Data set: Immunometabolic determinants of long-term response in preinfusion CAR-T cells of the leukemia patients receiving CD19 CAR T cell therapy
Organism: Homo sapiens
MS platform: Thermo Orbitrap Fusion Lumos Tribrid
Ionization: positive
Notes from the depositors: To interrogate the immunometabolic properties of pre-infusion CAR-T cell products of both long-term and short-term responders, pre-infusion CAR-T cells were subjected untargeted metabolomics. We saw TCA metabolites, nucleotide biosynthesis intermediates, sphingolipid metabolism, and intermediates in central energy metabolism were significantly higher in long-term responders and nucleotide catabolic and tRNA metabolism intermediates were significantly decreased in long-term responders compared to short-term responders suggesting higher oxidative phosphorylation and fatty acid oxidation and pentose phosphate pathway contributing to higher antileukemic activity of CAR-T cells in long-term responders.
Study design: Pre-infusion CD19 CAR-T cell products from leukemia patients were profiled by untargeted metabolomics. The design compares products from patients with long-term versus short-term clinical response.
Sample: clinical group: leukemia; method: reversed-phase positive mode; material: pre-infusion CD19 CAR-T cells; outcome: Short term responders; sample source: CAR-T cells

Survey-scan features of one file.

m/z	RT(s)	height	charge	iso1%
113.1073	774	4.8e5	-	-
124.0393	774	4.0e5	-	-
113.0709	774	3.8e5	-	-
185.0922	774	3.8e5	-	-
116.0526	774	2.9e5	-	-
127.0866	775	7.3e5	-	-
187.1078	775	3.3e5	-	-
111.0552	775	3.1e5	-	-
193.9891	776	1.8e5	-	-
130.0079	777	6.7e5	-	-
172.9771	777	4.3e5	-	-
113.1073	778	5.0e5	-	-
115.9640	779	1.7e5	-	-
130.9664	780	7.1e5	-	-
114.0549	780	3.2e5	-	-
130.0079	781	6.2e5	-	-
130.0079	783	6.9e5	-	-
126.0549	783	3.3e5	-	-
113.1073	785	5.4e5	-	-
131.0523	785	1.8e5	-	-
128.9507	785	9.1e5	-	-
113.0345	787	3.5e5	-	-
127.0866	788	4.7e5	-	-
148.9770	788	2.6e5	-	-
178.2841	788	1.7e5	-	-
114.9714	789	3.7e5	-	-
102.0130	789	2.4e5	-	-
113.1073	790	5.7e5	-	-
115.0865	790	4.6e5	-	-
137.0708	790	1.5e5	-	-
114.0549	791	3.7e5	-	-
130.9664	793	6.2e5	-	-
178.2855	793	1.5e5	-	-
130.0079	793	6.6e5	-	-
129.0658	793	4.0e5	-	-
124.0393	794	4.4e5	-	-
113.0345	794	3.9e5	-	-
126.0549	794	3.9e5	-	-
167.0895	794	2.2e5	-	-
131.9742	794	1.9e5	-	-
111.0552	796	3.4e5	-	-
123.1168	796	1.6e5	-	-
113.1073	799	5.5e5	-	-
125.0363	799	4.3e5	-	-
114.0549	799	4.1e5	-	-
463.1473	799	1.7e5	-	-
141.0658	799	6.0e5	-	-
120.0236	799	4.8e5	-	-
113.0344	799	4.0e5	-	-
130.0079	800	7.2e5	-	-
137.1324	800	5.0e5	-	-
126.0549	800	3.8e5	-	-
186.9564	800	1.0e6	-	-
130.9664	800	6.6e5	-	-
156.9660	800	3.1e5	-	-
127.0866	802	4.3e5	-	-
130.0498	802	4.2e5	-	-
114.9714	802	3.9e5	-	-
121.0841	802	1.6e5	-	-
114.0549	803	4.3e5	-	-
113.0709	803	3.2e5	-	-
137.0708	803	1.6e5	-	-
113.1072	805	5.3e5	-	-
139.0501	805	2.9e5	-	-
126.0549	805	4.2e5	-	-
129.0658	806	4.1e5	-	-
148.0186	806	2.6e5	-	-
120.0236	807	4.3e5	-	-
113.0345	807	4.5e5	-	-
125.0363	807	4.5e5	-	-
178.2841	807	1.9e5	-	-
128.9507	811	7.7e5	-	-
115.0865	812	4.9e5	-	-
113.0345	812	4.8e5	-	-
145.0972	812	3.1e5	-	-
236.9388	812	3.0e5	-	-
125.9862	812	5.1e5	-	-
114.0549	812	4.5e5	-	-
462.1467	812	4.1e5	-	-
120.0236	813	4.5e5	-	-
125.0363	815	4.8e5	-	-
129.0658	815	4.2e5	-	-
139.0501	815	3.1e5	-	-
144.0656	815	2.8e5	-	-
125.0363	818	4.6e5	-	-
183.0765	819	1.7e5	-	-
113.0345	820	4.9e5	-	-
126.0549	820	4.5e5	-	-
129.0658	821	5.0e5	-	-
125.0363	821	4.5e5	-	-
114.0549	822	4.4e5	-	-
131.0523	822	2.7e5	-	-
139.0501	823	3.2e5	-	-
244.2456	823	1.8e5	-	-
137.1324	825	7.3e5	-	-
113.0345	825	5.3e5	-	-
115.0865	825	4.6e5	-	-
113.1073	825	6.2e5	-	-
124.0393	825	5.7e5	-	-
159.9691	826	6.2e5	-	-
125.9862	826	5.5e5	-	-
171.1015	826	1.5e5	-	-
130.0498	827	4.8e5	-	-
114.0548	827	4.4e5	-	-
178.2852	827	2.2e5	-	-
132.0035	828	2.8e5	-	-
113.1072	829	5.6e5	-	-
135.9453	829	3.3e5	-	-
150.0142	829	2.2e5	-	-
160.1161	829	1.8e5	-	-
130.0498	830	5.4e5	-	-
125.0363	830	4.9e5	-	-
242.2016	830	2.2e5	-	-
113.0345	831	5.4e5	-	-
141.0658	832	7.5e5	-	-
132.0655	832	3.7e5	-	-
139.0501	832	3.5e5	-	-
113.1072	833	5.8e5	-	-
130.0079	834	6.8e5	-	-
126.0549	834	4.7e5	-	-
167.9770	834	1.6e5	-	-
113.0345	834	6.1e5	-	-
125.0363	834	5.0e5	-	-
125.9862	834	4.8e5	-	-
114.0549	834	4.6e5	1	11
137.0709	834	1.9e5	-	-
137.1324	836	7.7e5	-	-
122.0192	837	2.5e5	-	-
178.2840	837	2.3e5	-	-
110.0600	838	2.1e5	-	-
139.9821	839	1.1e6	-	-
130.0498	839	6.3e5	-	-
126.0549	839	5.1e5	-	-
270.2515	839	1.6e5	-	-
113.1072	839	6.0e5	-	-
125.0363	840	5.2e5	-	-
113.0345	840	6.0e5	-	-
114.0549	840	4.7e5	-	-
135.1168	840	2.7e5	-	-
171.1379	840	2.4e5	-	-
123.1168	840	2.2e5	-	-
123.0804	840	2.2e5	-	-
169.0859	840	2.1e5	-	-
136.0215	840	1.5e5	-	-
173.0920	841	3.5e5	-	-
178.2858	841	2.1e5	-	-
124.0586	841	1.5e5	-	-
151.1118	842	1.7e5	-	-
129.0658	842	5.1e5	-	-
131.0523	842	3.1e5	-	-
116.0705	842	2.4e5	-	-
159.0764	842	1.6e5	-	-
113.1072	844	6.1e5	-	-
169.0346	844	1.7e5	-	-
124.0393	845	6.7e5	-	-
127.0389	845	5.2e5	1	14
170.0811	845	4.1e5	1	16
153.0911	845	2.4e5	-	-
167.0814	845	1.8e5	-	-
157.0608	845	1.8e5	-	-
137.1324	846	7.5e5	-	-
130.0498	846	6.3e5	-	-
126.0549	846	5.4e5	-	-
115.0865	846	4.8e5	-	-
127.0866	846	4.3e5	-	-
171.0764	846	3.9e5	-	-
113.0709	846	3.6e5	-	-
137.0708	846	1.8e5	-	-
164.0566	846	1.5e5	-	-
113.9636	847	1.4e6	-	-
139.9821	847	1.1e6	-	-
120.0236	847	4.2e5	-	-
127.0753	847	2.4e5	-	-
135.9453	847	5.0e5	-	-
114.0548	847	4.4e5	-	-
125.0597	847	2.2e5	-	-
137.1324	848	8.1e5	-	-
141.0546	848	1.6e5	-	-
327.0083	849	5.7e5	-	-
129.0658	850	5.0e5	-	-
115.0865	850	4.9e5	-	-
139.0753	850	3.0e5	-	-
504.1082	850	1.7e5	-	-
182.9619	850	1.5e5	-	-
125.0363	850	5.2e5	-	-
169.0971	850	1.7e5	-	-
224.0683	850	1.6e5	-	-
130.0498	851	5.6e5	-	-
371.0793	851	2.8e5	-	-
139.9821	851	1.1e6	-	-
447.1180	851	4.5e5	-	-
200.9722	851	4.4e5	-	-
135.0804	851	1.6e5	-	-
143.9590	851	1.5e5	-	-
158.0812	852	1.5e5	-	-
128.0192	854	3.3e5	-	-
178.2844	854	2.5e5	-	-
137.0708	854	1.8e5	-	-
113.9636	854	1.3e6	-	-
113.1072	854	5.6e5	-	-
